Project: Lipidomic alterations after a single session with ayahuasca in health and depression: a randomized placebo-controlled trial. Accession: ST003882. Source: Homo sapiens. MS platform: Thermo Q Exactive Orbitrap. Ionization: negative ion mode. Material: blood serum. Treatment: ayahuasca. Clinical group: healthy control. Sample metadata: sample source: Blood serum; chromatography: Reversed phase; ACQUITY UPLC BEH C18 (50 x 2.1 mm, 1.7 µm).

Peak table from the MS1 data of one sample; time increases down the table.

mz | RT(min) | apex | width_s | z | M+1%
140.9724 | 11.62 | 1.4e5 | 9 | - | -
371.2076 | 11.64 | 4.1e5 | 77 | - | -
759.7957 | 11.64 | 3.3e5 | 7 | - | -
517.3015 | 11.64 | 3.1e5 | 45 | - | -
577.5928 | 11.64 | 2.5e5 | 15 | - | -
475.1748 | 11.64 | 2.3e5 | 53 | - | -
483.1734 | 11.64 | 2.0e5 | 14 | - | -
328.1840 | 11.64 | 1.8e5 | 8 | - | -
299.1136 | 11.65 | 2.0e5 | 11 | - | -
338.2396 | 11.66 | 3.1e5 | 86 | - | -
616.3266 | 11.66 | 2.5e5 | 4 | - | -
668.6026 | 11.66 | 2.5e5 | 24 | - | -
523.2563 | 11.66 | 2.0e5 | 9 | - | -
541.3234 | 11.66 | 2.0e5 | 7 | - | -
1163.8941 | 11.66 | 1.7e5 | 11 | - | -
159.1027 | 11.67 | 2.2e5 | 7 | - | -
313.2750 | 11.67 | 2.2e5 | 14 | - | -
787.8268 | 11.67 | 2.1e5 | 6 | - | -
306.0266 | 11.67 | 2.0e5 | 11 | - | -
436.1824 | 11.67 | 1.9e5 | 8 | - | -
225.1496 | 11.67 | 1.8e5 | 6 | - | -
387.2391 | 11.67 | 1.7e5 | 7 | - | -
353.1993 | 11.67 | 1.5e5 | 6 | - | -
459.2968 | 11.67 | 1.5e5 | 6 | - | -
325.2385 | 11.68 | 3.9e5 | 70 | - | -
170.9112 | 11.68 | 2.2e5 | 19 | - | -
297.1705 | 11.68 | 2.1e5 | 11 | - | -
244.9975 | 11.68 | 2.0e5 | 7 | - | -
457.9989 | 11.68 | 1.9e5 | 16 | - | -
477.2341 | 11.68 | 1.8e5 | 4 | - | -
405.2131 | 11.70 | 3.4e5 | 94 | - | -
383.1437 | 11.70 | 2.7e5 | 42 | - | -
669.2959 | 11.70 | 2.1e5 | 27 | - | -
250.9817 | 11.70 | 2.1e5 | 11 | - | -
198.9756 | 11.70 | 2.1e5 | 14 | - | -
358.9620 | 11.71 | 2.6e5 | 72 | - | -
401.2545 | 11.71 | 2.5e5 | 25 | - | -
801.8429 | 11.71 | 2.3e5 | 7 | - | -
281.1746 | 11.71 | 2.1e5 | 7 | - | -
137.0608 | 11.71 | 1.9e5 | 24 | - | -
110.9757 | 11.71 | 1.8e5 | 7 | - | -
335.1266 | 11.71 | 1.8e5 | 6 | - | -
461.2396 | 11.72 | 4.1e5 | 82 | - | -
427.3063 | 11.72 | 2.3e5 | 16 | - | -
467.2059 | 11.72 | 2.2e5 | 9 | - | -
396.1467 | 11.72 | 2.2e5 | 22 | - | -
439.3794 | 11.72 | 2.1e5 | 6 | - | -
261.1708 | 11.72 | 1.8e5 | 4 | - | -
447.2236 | 11.73 | 3.2e5 | 58 | - | -
150.0019 | 11.73 | 2.3e5 | 32 | - | -
214.1087 | 11.73 | 2.2e5 | 22 | - | -
389.2902 | 11.73 | 1.9e5 | 9 | - | -
301.2022 | 11.74 | 3.4e5 | 84 | - | -
217.0140 | 11.74 | 3.1e5 | 5 | - | -
341.1605 | 11.74 | 2.7e5 | 11 | - | -
204.0000 | 11.74 | 2.4e5 | 20 | - | -
178.9783 | 11.74 | 2.3e5 | 26 | - | -
264.1606 | 11.74 | 2.3e5 | 11 | - | -
231.1238 | 11.74 | 2.0e5 | 15 | - | -
297.1347 | 11.76 | 2.6e5 | 11 | - | -
125.0972 | 11.76 | 2.1e5 | 16 | - | -
267.1239 | 11.76 | 2.1e5 | 6 | - | -
437.1951 | 11.76 | 2.1e5 | 3 | - | -
247.1186 | 11.76 | 2.1e5 | 14 | - | -
491.2862 | 11.76 | 1.9e5 | 11 | - | -
257.0519 | 11.76 | 1.9e5 | 6 | - | -
1164.8957 | 11.76 | 1.7e5 | 7 | - | -
371.2440 | 11.76 | 1.7e5 | 6 | - | -
389.2184 | 11.77 | 3.9e5 | 75 | - | -
333.1921 | 11.77 | 3.6e5 | 100 | - | -
379.1977 | 11.77 | 3.0e5 | 86 | - | -
670.5740 | 11.77 | 2.4e5 | 17 | - | -
369.1917 | 11.77 | 2.1e5 | 25 | - | -
427.2336 | 11.77 | 2.1e5 | 4 | - | -
313.2020 | 11.77 | 2.0e5 | 5 | - | -
282.2523 | 11.77 | 2.0e5 | 17 | - | -
187.0612 | 11.77 | 2.0e5 | 19 | - | -
843.8895 | 11.77 | 1.8e5 | 4 | - | -
173.1183 | 11.78 | 4.1e5 | 95 | - | -
415.1974 | 11.78 | 3.6e5 | 60 | - | -
509.3517 | 11.78 | 3.1e5 | 7 | - | -
387.1661 | 11.78 | 3.0e5 | 74 | - | -
531.2823 | 11.78 | 2.8e5 | 51 | - | -
291.1451 | 11.78 | 2.8e5 | 11 | - | -
495.4420 | 11.78 | 2.4e5 | 44 | - | -
377.1822 | 11.78 | 2.1e5 | 14 | - | -
317.1242 | 11.78 | 2.0e5 | 14 | - | -
141.0921 | 11.78 | 2.0e5 | 6 | - | -
283.2282 | 11.78 | 2.0e5 | 10 | - | -
533.2959 | 11.78 | 1.9e5 | 13 | - | -
381.1321 | 11.78 | 1.8e5 | 8 | - | -
339.1580 | 11.78 | 1.7e5 | 8 | - | -
371.1714 | 11.79 | 3.9e5 | 60 | - | -
285.1346 | 11.79 | 3.8e5 | 76 | - | -
391.1976 | 11.79 | 3.3e5 | 41 | - | -
375.2389 | 11.79 | 3.2e5 | 90 | - | -
419.2652 | 11.79 | 3.0e5 | 81 | - | -
501.2707 | 11.79 | 2.3e5 | 17 | - | -
383.2437 | 11.79 | 2.1e5 | 8 | - | -
433.2442 | 11.80 | 3.6e5 | 33 | - | -
315.2540 | 11.80 | 2.9e5 | 21 | - | -
450.1980 | 11.80 | 2.6e5 | 11 | - | -
311.1500 | 11.80 | 2.5e5 | 71 | - | -
385.2598 | 11.80 | 2.5e5 | 46 | - | -
197.1184 | 11.80 | 2.0e5 | 4 | - | -
194.9887 | 11.80 | 2.0e5 | 8 | - | -
397.1621 | 11.80 | 1.9e5 | 9 | - | -
507.4781 | 11.82 | 3.6e5 | 129 | - | -
373.2232 | 11.82 | 3.4e5 | 66 | - | -
340.2938 | 11.82 | 2.9e5 | 63 | - | -
431.2650 | 11.82 | 2.0e5 | 7 | - | -
439.3794 | 11.82 | 1.9e5 | 6 | - | -
353.1736 | 11.82 | 1.9e5 | 17 | - | -
413.2545 | 11.82 | 1.8e5 | 9 | - | -
233.1031 | 11.82 | 1.8e5 | 24 | - | -
117.0558 | 11.82 | 1.8e5 | 7 | - | -
337.1423 | 11.82 | 1.7e5 | 6 | - | -
158.1267 | 11.83 | 3.5e5 | 17 | - | -
234.1581 | 11.83 | 2.2e5 | 12 | - | -
297.2072 | 11.83 | 2.0e5 | 5 | - | -
475.2550 | 11.84 | 4.1e5 | 56 | - | -
385.2233 | 11.84 | 2.5e5 | 53 | - | -
231.0874 | 11.84 | 2.3e5 | 25 | - | -
325.1656 | 11.84 | 2.2e5 | 9 | - | -
209.0672 | 11.84 | 2.0e5 | 11 | - | -
293.0800 | 11.84 | 1.5e5 | 6 | - | -
443.2286 | 11.85 | 2.3e5 | 37 | - | -
131.0713 | 11.85 | 1.9e5 | 17 | - | -
323.1266 | 11.85 | 1.9e5 | 5 | - | -
341.2698 | 11.86 | 3.7e5 | 90 | - | -
270.2523 | 11.86 | 3.6e5 | 64 | - | -
313.1296 | 11.86 | 3.5e5 | 132 | - | -
487.2547 | 11.86 | 2.8e5 | 26 | - | -
211.0977 | 11.86 | 2.7e5 | 36 | - | -
467.3740 | 11.86 | 2.4e5 | 18 | - | -
515.3223 | 11.86 | 2.1e5 | 12 | - | -
469.1578 | 11.86 | 2.0e5 | 7 | - | -
417.3224 | 11.88 | 4.0e5 | 96 | - | -
403.2702 | 11.88 | 3.0e5 | 94 | - | -
515.2849 | 11.88 | 1.8e5 | 4 | - | -
275.1139 | 11.88 | 1.6e5 | 4 | - | -
369.2645 | 11.88 | 1.6e5 | 4 | - | -
216.9920 | 11.89 | 3.3e5 | 18 | - | -
477.2704 | 11.89 | 2.7e5 | 51 | - | -
206.9945 | 11.90 | 3.3e5 | 89 | - | -
202.0294 | 11.90 | 3.2e5 | 13 | - | -
125.0972 | 11.90 | 2.5e5 | 13 | - | -
455.2651 | 11.90 | 1.6e5 | 10 | - | -
359.2441 | 11.91 | 2.6e5 | 29 | - | -
323.0903 | 11.91 | 1.5e5 | 5 | - | -
473.2789 | 11.92 | 4.0e5 | 80 | - | -
303.1450 | 11.92 | 3.9e5 | 95 | - | -
383.2804 | 11.92 | 3.4e5 | 70 | - | -
461.2757 | 11.92 | 3.1e5 | 84 | - | -
197.0820 | 11.92 | 2.8e5 | 16 | - | -
129.0306 | 11.92 | 2.1e5 | 9 | - | -
591.5717 | 11.92 | 1.8e5 | 11 | - | -
457.2450 | 11.94 | 3.0e5 | 85 | - | -
229.1808 | 11.94 | 3.0e5 | 120 | - | -
483.1730 | 11.94 | 2.5e5 | 10 | - | -
431.1916 | 11.94 | 2.4e5 | 10 | - | -
387.2390 | 11.94 | 2.1e5 | 10 | - | -
165.0669 | 11.94 | 2.0e5 | 18 | - | -
122.0329 | 11.94 | 1.8e5 | 6 | - | -
172.1060 | 11.94 | 1.8e5 | 10 | - | -
503.2863 | 11.95 | 3.7e5 | 57 | - | -
241.0715 | 11.95 | 2.6e5 | 25 | - | -
377.2183 | 11.95 | 2.4e5 | 25 | - | -
187.0099 | 11.95 | 2.1e5 | 30 | - | -
168.0303 | 11.95 | 2.1e5 | 8 | - | -
264.1606 | 11.95 | 1.9e5 | 23 | - | -
385.2961 | 11.95 | 1.7e5 | 6 | - | -
415.2702 | 11.95 | 1.6e5 | 6 | - | -
229.1444 | 11.96 | 4.0e5 | 112 | - | -
200.1738 | 11.96 | 3.4e5 | 89 | - | -
287.1502 | 11.96 | 3.2e5 | 122 | - | -
301.0107 | 11.96 | 2.6e5 | 31 | - | -
141.0225 | 11.96 | 2.5e5 | 6 | - | -
392.1564 | 11.96 | 2.3e5 | 29 | - | -
328.1841 | 11.96 | 2.1e5 | 7 | - | -
427.2339 | 11.96 | 1.6e5 | 6 | - | -
429.2129 | 11.97 | 4.1e5 | 51 | - | -
345.2283 | 11.97 | 3.9e5 | 55 | - | -
684.5978 | 11.97 | 3.6e5 | 58 | - | -
183.1026 | 11.97 | 3.3e5 | 89 | - | -
459.2236 | 11.97 | 2.9e5 | 25 | - | -
271.1554 | 11.97 | 2.9e5 | 102 | - | -
135.0452 | 11.97 | 2.6e5 | 68 | - | -
409.4050 | 11.97 | 2.6e5 | 29 | - | -
320.1099 | 11.97 | 2.6e5 | 63 | - | -
145.0870 | 11.97 | 2.2e5 | 13 | - | -
195.1027 | 11.97 | 2.1e5 | 12 | - | -
438.1982 | 11.97 | 2.0e5 | 9 | - | -
341.3061 | 11.97 | 2.0e5 | 8 | - | -
466.4347 | 11.97 | 1.7e5 | 7 | - | -
285.2437 | 11.97 | 1.5e5 | 4 | - | -
257.2124 | 11.98 | 3.7e5 | 79 | - | -
361.2236 | 11.98 | 3.6e5 | 28 | - | -
211.1340 | 11.98 | 3.5e5 | 112 | - | -
125.0431 | 11.98 | 2.8e5 | 148 | - | -
397.1625 | 11.98 | 2.6e5 | 9 | - | -
327.2178 | 11.98 | 2.6e5 | 102 | - | -
418.2153 | 11.98 | 2.6e5 | 24 | - | -
149.0607 | 11.98 | 2.2e5 | 17 | - | -
485.3102 | 11.98 | 2.1e5 | 9 | - | -
405.2495 | 11.98 | 2.1e5 | 5 | - | -
197.1183 | 11.98 | 1.8e5 | 9 | - | -
383.3532 | 11.98 | 1.7e5 | 6 | - | -
403.2338 | 12.00 | 4.0e5 | 70 | - | -
215.1652 | 12.00 | 3.8e5 | 101 | - | -
419.2284 | 12.00 | 3.7e5 | 29 | - | -
299.2229 | 12.00 | 3.5e5 | 89 | - | -
489.2706 | 12.00 | 3.2e5 | 89 | - | -
501.3071 | 12.00 | 2.5e5 | 27 | - | -
429.2494 | 12.01 | 4.0e5 | 76 | - | -
285.1710 | 12.01 | 3.8e5 | 62 | - | -
422.3021 | 12.01 | 3.3e5 | 86 | - | -
453.3951 | 12.01 | 3.3e5 | 90 | - | -
457.9988 | 12.01 | 2.2e5 | 19 | - | -
355.2127 | 12.01 | 2.2e5 | 20 | - | -
523.2562 | 12.01 | 2.1e5 | 12 | - | -
505.2645 | 12.01 | 2.0e5 | 6 | - | -
469.1579 | 12.01 | 1.6e5 | 7 | - | -
433.2084 | 12.02 | 4.0e5 | 51 | - | -
296.0655 | 12.02 | 3.1e5 | 69 | - | -
197.9632 | 12.02 | 2.6e5 | 54 | - | -
439.3793 | 12.02 | 2.2e5 | 4 | - | -
214.1896 | 12.02 | 2.1e5 | 10 | - | -
353.1734 | 12.02 | 1.7e5 | 3 | - | -
309.2051 | 12.03 | 3.2e5 | 72 | - | -
661.5485 | 12.03 | 2.8e5 | 93 | - | -
509.4211 | 12.03 | 1.8e5 | 9 | - | -
509.2522 | 12.03 | 1.7e5 | 7 | - | -
451.3791 | 12.03 | 1.7e5 | 12 | - | -
531.3172 | 12.04 | 3.2e5 | 64 | - | -
494.2246 | 12.04 | 2.2e5 | 12 | - | -
369.2644 | 12.04 | 1.6e5 | 5 | - | -
305.1759 | 12.06 | 3.0e5 | 107 | - | -
517.3017 | 12.06 | 2.6e5 | 19 | - | -
267.1240 | 12.06 | 2.4e5 | 6 | - | -
243.1966 | 12.06 | 2.4e5 | 38 | - | -
169.0506 | 12.06 | 2.3e5 | 7 | - | -
117.0558 | 12.06 | 2.0e5 | 15 | - | -
215.1289 | 12.07 | 3.9e5 | 74 | - | -
269.1761 | 12.07 | 3.3e5 | 54 | - | -
459.3270 | 12.07 | 3.2e5 | 54 | - | -
561.3268 | 12.07 | 3.0e5 | 86 | - | -
355.2854 | 12.07 | 2.8e5 | 89 | - | -
397.2238 | 12.07 | 2.1e5 | 9 | - | -
229.0382 | 12.07 | 1.6e5 | 7 | - | -
241.1809 | 12.08 | 3.4e5 | 62 | - | -
399.2388 | 12.08 | 3.1e5 | 94 | - | -
283.2282 | 12.08 | 3.0e5 | 58 | - | -
214.1531 | 12.08 | 2.7e5 | 88 | - | -
209.0672 | 12.08 | 2.4e5 | 14 | - | -
409.3322 | 12.08 | 2.4e5 | 84 | - | -
247.1185 | 12.08 | 2.2e5 | 7 | - | -
353.3425 | 12.08 | 1.9e5 | 8 | - | -
423.4207 | 12.09 | 2.3e5 | 48 | - | -
309.1737 | 12.11 | 3.8e5 | 94 | - | -
302.9990 | 12.11 | 2.6e5 | 38 | - | -
489.1913 | 12.11 | 2.4e5 | 27 | - | -
187.0612 | 12.11 | 2.2e5 | 27 | - | -
297.2070 | 12.11 | 1.9e5 | 6 | - | -
299.1133 | 12.11 | 1.8e5 | 10 | - | -
294.1795 | 12.12 | 4.0e5 | 76 | - | -
325.2008 | 12.12 | 3.6e5 | 90 | - | -
394.2706 | 12.12 | 2.6e5 | 22 | - | -
281.1746 | 12.12 | 2.2e5 | 4 | - | -
141.0125 | 12.12 | 2.2e5 | 17 | - | -
343.2125 | 12.13 | 3.0e5 | 100 | - | -
391.2339 | 12.13 | 2.1e5 | 12 | - | -
341.2333 | 12.14 | 3.6e5 | 92 | - | -
401.1817 | 12.14 | 3.1e5 | 81 | - | -
213.0155 | 12.14 | 3.0e5 | 105 | - | -
321.1556 | 12.14 | 3.0e5 | 85 | - | -
137.0608 | 12.14 | 2.2e5 | 40 | - | -
431.2652 | 12.14 | 2.1e5 | 19 | - | -
353.2699 | 12.14 | 1.9e5 | 4 | - | -
670.5734 | 12.14 | 1.8e5 | 8 | - | -
261.1345 | 12.15 | 3.2e5 | 48 | - | -
475.2909 | 12.15 | 2.8e5 | 32 | - | -
347.2076 | 12.15 | 2.6e5 | 57 | - | -
467.3738 | 12.15 | 2.0e5 | 5 | - | -
211.0591 | 12.15 | 2.0e5 | 12 | - | -
126.0924 | 12.15 | 2.0e5 | 6 | - | -
371.2801 | 12.15 | 1.8e5 | 9 | - | -
341.2063 | 12.15 | 1.7e5 | 19 | - | -
311.2593 | 12.16 | 3.6e5 | 53 | - | -
170.9113 | 12.16 | 2.3e5 | 12 | - | -
216.9945 | 12.16 | 2.2e5 | 11 | - | -
389.2905 | 12.16 | 2.1e5 | 25 | - | -
668.6027 | 12.16 | 2.0e5 | 12 | - | -
295.1536 | 12.16 | 1.9e5 | 4 | - | -
436.1824 | 12.16 | 1.7e5 | 13 | - | -
394.1735 | 12.18 | 3.7e5 | 105 | - | -
327.1907 | 12.18 | 3.2e5 | 79 | - | -
425.1947 | 12.18 | 2.8e5 | 11 | - | -
643.5547 | 12.18 | 2.7e5 | 115 | - | -
418.2157 | 12.18 | 2.6e5 | 14 | - | -
431.1920 | 12.18 | 2.3e5 | 6 | - | -
287.0448 | 12.18 | 2.1e5 | 6 | - | -
293.0801 | 12.18 | 1.9e5 | 8 | - | -
395.1837 | 12.18 | 1.8e5 | 4 | - | -
313.2020 | 12.18 | 1.7e5 | 12 | - | -
438.1983 | 12.18 | 1.7e5 | 9 | - | -
256.2002 | 12.19 | 3.2e5 | 31 | - | -
319.1763 | 12.19 | 3.1e5 | 106 | - | -
231.1238 | 12.19 | 2.9e5 | 30 | - | -
253.1435 | 12.19 | 2.6e5 | 40 | - | -
395.3529 | 12.19 | 2.5e5 | 7 | - | -
280.0404 | 12.19 | 2.3e5 | 9 | - | -
255.0877 | 12.19 | 2.1e5 | 13 | - | -
206.1550 | 12.19 | 1.9e5 | 9 | - | -
214.1086 | 12.20 | 2.1e5 | 39 | - | -
129.0306 | 12.20 | 1.9e5 | 14 | - | -
343.1400 | 12.21 | 2.8e5 | 25 | - | -
217.0137 | 12.21 | 2.7e5 | 7 | - | -
383.3167 | 12.21 | 2.5e5 | 72 | - | -
352.2129 | 12.21 | 2.4e5 | 35 | - | -
283.1183 | 12.21 | 2.3e5 | 6 | - | -
362.9817 | 12.21 | 2.3e5 | 13 | - | -
267.1238 | 12.21 | 2.2e5 | 14 | - | -
279.1636 | 12.21 | 1.9e5 | 16 | - | -
537.4886 | 12.21 | 1.8e5 | 10 | - | -
435.2600 | 12.21 | 1.7e5 | 8 | - | -
369.2646 | 12.21 | 1.7e5 | 6 | - | -
315.1811 | 12.22 | 4.1e5 | 88 | - | -
313.2385 | 12.22 | 3.8e5 | 94 | - | -
283.1553 | 12.22 | 3.6e5 | 78 | - | -
253.1074 | 12.22 | 2.4e5 | 24 | - | -
245.1759 | 12.22 | 2.2e5 | 24 | - | -
394.2705 | 12.22 | 2.1e5 | 7 | - | -
323.1266 | 12.22 | 1.9e5 | 11 | - | -
201.1497 | 12.22 | 1.9e5 | 19 | - | -
127.0765 | 12.24 | 3.7e5 | 64 | - | -
110.9758 | 12.24 | 2.9e5 | 74 | - | -
357.1559 | 12.24 | 2.6e5 | 32 | - | -
501.2705 | 12.24 | 2.0e5 | 7 | - | -
353.1994 | 12.24 | 2.0e5 | 8 | - | -
213.1134 | 12.25 | 3.4e5 | 111 | - | -
319.1399 | 12.25 | 2.8e5 | 98 | - | -
255.1604 | 12.25 | 2.8e5 | 70 | - | -
427.2340 | 12.25 | 2.8e5 | 15 | - | -
297.1706 | 12.25 | 2.2e5 | 38 | - | -
247.1915 | 12.25 | 1.6e5 | 7 | - | -
399.2027 | 12.26 | 3.1e5 | 97 | - | -
473.2390 | 12.26 | 3.0e5 | 97 | - | -
397.3322 | 12.26 | 2.7e5 | 95 | - | -
495.2248 | 12.26 | 2.1e5 | 17 | - | -
451.3794 | 12.26 | 2.0e5 | 9 | - | -
259.0822 | 12.26 | 1.8e5 | 11 | - | -
151.0400 | 12.27 | 3.5e5 | 140 | - | -
257.1761 | 12.27 | 3.3e5 | 53 | - | -
314.1686 | 12.27 | 2.4e5 | 24 | - | -
208.0156 | 12.27 | 2.4e5 | 66 | - | -
387.2390 | 12.27 | 2.3e5 | 22 | - | -
282.2522 | 12.27 | 2.2e5 | 15 | - | -
459.2239 | 12.27 | 2.2e5 | 8 | - | -
203.0299 | 12.27 | 1.9e5 | 9 | - | -
327.1451 | 12.28 | 3.5e5 | 63 | - | -
313.1750 | 12.28 | 3.4e5 | 101 | - | -
457.2809 | 12.28 | 3.2e5 | 58 | - | -
315.2540 | 12.28 | 2.6e5 | 46 | - | -
297.1348 | 12.28 | 2.5e5 | 56 | - | -
269.1030 | 12.28 | 2.1e5 | 14 | - | -
443.2286 | 12.28 | 2.1e5 | 12 | - | -
287.9943 | 12.28 | 2.0e5 | 18 | - | -
195.1027 | 12.28 | 1.9e5 | 7 | - | -
399.2750 | 12.28 | 1.8e5 | 4 | - | -
199.0612 | 12.28 | 1.5e5 | 4 | - | -
184.0979 | 12.30 | 3.5e5 | 91 | - | -
153.0921 | 12.30 | 3.2e5 | 111 | - | -
173.0819 | 12.30 | 3.2e5 | 139 | - | -
469.1578 | 12.30 | 2.4e5 | 8 | - | -
347.1714 | 12.31 | 3.8e5 | 100 | - | -
211.0976 | 12.31 | 2.7e5 | 14 | - | -
345.1919 | 12.33 | 3.6e5 | 78 | - | -
385.1875 | 12.33 | 3.0e5 | 100 | - | -
367.2853 | 12.33 | 2.8e5 | 103 | - | -
241.0711 | 12.33 | 2.0e5 | 6 | - | -
351.1579 | 12.33 | 2.0e5 | 6 | - | -
311.1860 | 12.33 | 1.6e5 | 4 | - | -
159.9756 | 12.33 | 1.5e5 | 7 | - | -
517.2646 | 12.34 | 2.6e5 | 40 | - | -
125.0972 | 12.34 | 2.5e5 | 70 | - | -
313.2750 | 12.34 | 2.3e5 | 36 | - | -
329.1971 | 12.34 | 2.2e5 | 22 | - | -
287.0449 | 12.34 | 2.1e5 | 33 | - | -
214.1894 | 12.36 | 2.0e5 | 13 | - | -
271.1917 | 12.37 | 3.7e5 | 90 | - | -
311.1269 | 12.37 | 3.6e5 | 56 | - | -
266.1515 | 12.37 | 3.4e5 | 91 | - | -
389.2906 | 12.37 | 2.2e5 | 24 | - | -
385.2596 | 12.37 | 2.0e5 | 7 | - | -
437.1952 | 12.37 | 2.0e5 | 8 | - | -
149.0607 | 12.37 | 2.0e5 | 9 | - | -
291.1451 | 12.37 | 2.0e5 | 21 | - | -
165.0669 | 12.37 | 2.0e5 | 14 | - | -
369.2645 | 12.37 | 1.7e5 | 4 | - | -
